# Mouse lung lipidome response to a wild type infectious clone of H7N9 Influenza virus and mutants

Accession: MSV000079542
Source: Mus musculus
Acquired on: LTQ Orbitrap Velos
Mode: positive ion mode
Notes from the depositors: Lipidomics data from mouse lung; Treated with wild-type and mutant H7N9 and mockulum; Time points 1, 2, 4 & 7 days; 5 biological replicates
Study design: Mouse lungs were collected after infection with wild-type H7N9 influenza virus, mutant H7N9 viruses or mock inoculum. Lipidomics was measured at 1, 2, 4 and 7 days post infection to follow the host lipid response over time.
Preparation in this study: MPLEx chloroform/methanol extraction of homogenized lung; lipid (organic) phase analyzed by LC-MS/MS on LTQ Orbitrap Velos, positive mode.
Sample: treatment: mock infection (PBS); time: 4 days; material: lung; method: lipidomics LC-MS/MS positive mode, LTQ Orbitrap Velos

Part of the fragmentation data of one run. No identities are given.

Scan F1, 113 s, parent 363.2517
346.1020 8
345.0617 42
327.1858 5
321.1904 3
319.1250 4
318.0226 5
302.8675 5
300.0215 5
265.1302 26
247.0044 100
245.1119 7
205.0760 8
148.8964 17
99.0826 43

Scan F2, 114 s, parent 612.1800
595.2483 9
594.1147 7
579.0764 12
549.2386 3
494.0541 5
427.4176 6
373.2124 9
371.2132 3
357.7341 6
357.0883 100
356.0945 29
355.1083 56
282.8706 5
281.1525 7

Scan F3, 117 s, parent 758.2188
429.0852 13
415.0354 48
359.0265 78
355.0685 43
344.9755 18
341.0154 56
299.0605 100
285.0089 11
281.0499 86
239.0931 21
225.0417 36
221.0837 42
167.0548 9
149.0441 71

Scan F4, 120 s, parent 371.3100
355.1091 25
354.2724 5
353.1826 11
329.0394 23
326.4019 3
311.1040 7
295.0649 2
260.2046 2
259.1805 100
241.1375 21
195.0253 7
147.0225 24
128.9773 26
111.0112 4

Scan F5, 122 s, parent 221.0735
204.2126 18
203.0858 100
193.1146 13
185.1187 18
179.8990 41
179.2327 10
176.9990 8
176.0513 32
165.1225 43
162.9616 21
160.9492 10
137.1087 14
127.1341 10
123.0849 7

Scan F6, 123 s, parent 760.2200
715.7357 13
673.4459 21
575.6218 18
505.0879 100
504.1610 44
503.2091 40
431.1177 33
430.1344 30
355.0928 14
342.9918 13
341.0855 15
282.9995 41
282.0774 15
281.0343 80

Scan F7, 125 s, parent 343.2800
326.0399 51
325.2016 100
312.8372 25
307.2132 29
301.7687 32
299.1844 52
298.2655 37
297.1365 25
280.1682 46
243.1603 54
240.1843 86
231.1643 87
223.2234 25
118.9910 85

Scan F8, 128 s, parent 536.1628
415.0346 44
359.0273 16
344.9747 24
341.0163 11
326.9635 6
299.0604 100
281.0498 81
239.0933 6
225.0423 4
223.0625 10
221.0830 12
167.0546 10
149.0441 58
147.0648 4

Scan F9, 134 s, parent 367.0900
350.2949 14
349.3285 69
340.1204 40
331.1696 9
325.9227 6
325.3184 7
308.9669 100
308.0410 7
307.3641 12
275.2816 6
265.1301 7
237.0083 7
233.1867 10
209.1302 8

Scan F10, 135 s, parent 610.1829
425.3242 7
418.9919 7
415.0347 10
400.9825 12
355.0681 100
344.9741 5
299.0603 19
285.0082 29
281.0497 15
266.9974 4
239.0936 12
221.0830 26
167.0549 3
149.0441 16

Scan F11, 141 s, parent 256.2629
247.2612 11
239.1297 43
238.1846 100
228.1870 8
226.1786 13
215.7884 13
214.9200 6
214.0279 7
211.0825 13
202.2601 8
199.1107 10
128.0888 7
102.1298 6
95.1124 9

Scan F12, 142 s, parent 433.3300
416.1039 11
415.2033 25
388.1846 5
322.9428 42
321.8313 10
320.8865 100
319.0174 16
293.2890 8
289.2408 21
279.2742 8
275.2185 20
141.1104 15
127.0819 14
85.0123 7

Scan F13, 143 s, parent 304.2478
295.2605 11
287.2005 100
286.3006 22
276.0427 16
262.8391 25
261.2301 8
259.1308 26
253.9692 7
244.1002 25
241.1288 29
233.0949 36
224.8525 8
215.1280 11
179.1728 9

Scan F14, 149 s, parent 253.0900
235.1660 100
217.2008 25
212.0049 5
209.0901 9
207.1924 8
197.0695 14
195.0954 21
193.1984 5
189.1472 7
177.0845 5
175.0129 6
151.0531 4
127.0976 3
125.0980 3

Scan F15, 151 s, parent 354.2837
337.3043 66
336.4083 26
313.9340 4
312.9559 4
310.1145 5
309.2011 22
295.0859 3
283.1247 5
267.1501 10
211.1735 3
193.0410 3
175.0799 65
103.0570 100
87.0531 3

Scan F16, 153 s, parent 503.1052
486.3687 25
485.3032 64
458.1901 21
440.4251 43
427.0965 10
422.9616 9
421.1702 16
416.0245 14
415.0743 39
404.8434 13
378.1837 13
330.1295 8
280.9647 100
221.0838 11

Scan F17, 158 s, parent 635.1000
619.9179 6
618.1385 5
617.1306 65
603.1796 6
589.5963 6
571.3322 16
553.4451 9
537.1589 21
500.9644 7
500.0400 100
482.1657 5
330.1280 9
306.0327 95
287.9634 23

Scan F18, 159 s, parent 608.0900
591.4139 100
590.4197 92
589.4163 33
576.3163 31
564.3316 24
563.3568 85
562.4312 39
548.4058 12
544.4398 12
527.6657 15
510.0430 34
465.2563 58
423.3208 21
204.1077 27

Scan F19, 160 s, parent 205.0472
188.0013 20
187.0276 10
176.1067 1
173.0199 5
160.0516 1
159.0538 3
145.9753 16
145.0148 100
144.0460 3
86.0704 2
84.9913 24

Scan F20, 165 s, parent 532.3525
532.3526 5
487.2952 30
431.2328 80
375.1705 100
319.1082 5

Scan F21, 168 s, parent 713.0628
696.4932 20
695.4596 100
694.7314 34
681.3451 53
677.0804 14
669.5243 18
668.4282 25
657.2784 25
650.4170 18
649.3284 21
639.3160 15
615.4644 15
597.4822 15
588.2271 29

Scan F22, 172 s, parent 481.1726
481.1731 33
425.1107 100
369.1809 12
369.0486 14
331.1288 2
313.1186 12
283.1079 3
245.0924 8
195.0407 49
189.0300 3
181.0252 9
175.0146 2
165.0303 8
112.9995 3

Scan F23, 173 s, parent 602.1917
465.1774 14
433.1517 88
409.1157 12
387.1914 49
377.0897 45
369.1809 12
331.1290 100
321.0275 9
181.0249 5
179.0457 8
175.0147 5
138.0212 15
117.0095 7
116.0702 6

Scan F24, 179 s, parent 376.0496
358.2671 4
320.1107 57
319.1079 61
277.0450 2
270.2423 3
264.0488 47
263.0454 100
153.1376 4
141.0486 2
136.0611 46
115.9411 2

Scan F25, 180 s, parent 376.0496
359.1735 5
358.2342 21
357.2003 8
344.0919 6
341.2431 3
331.0949 7
320.0900 43
319.0433 100
316.1951 2
313.2462 6
270.2441 3
263.1061 3
250.9968 33
135.9945 6

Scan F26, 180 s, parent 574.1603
449.1476 11
393.0846 100
377.0935 1
369.1781 2
337.0219 13
142.0489 2
136.0612 16
126.0214 56
114.0548 1
108.0109 3
97.0279 2

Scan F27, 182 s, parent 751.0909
658.2072 7
491.8510 6
457.2445 6
434.2296 6
349.0705 6
325.8271 6
256.2167 6
251.0353 81
229.1835 6
201.0111 7
184.0721 100
156.9496 7
126.0211 12
124.9989 8

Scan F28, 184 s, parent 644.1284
627.3794 5
626.4037 8
625.4059 5
519.6323 3
518.9922 100
517.5734 3
516.7241 2
512.0770 33
393.9548 64
387.0436 17
386.2605 3
376.0845 6
269.0326 24
262.0044 3

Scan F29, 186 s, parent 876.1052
858.7275 10
857.6552 4
840.8055 2
751.1073 100
749.9580 4
691.5066 5
626.0574 17
604.5646 3
602.7043 7
601.8213 2
578.4826 2
577.6451 3
576.5311 5
575.5140 4

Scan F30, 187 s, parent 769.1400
751.4767 67
750.5326 61
732.2570 11
706.6315 14
644.1570 100
628.6575 22
627.6881 20
551.6907 25
523.5571 19
509.3897 17
496.5645 26
495.5687 27
482.4916 12
481.6563 19
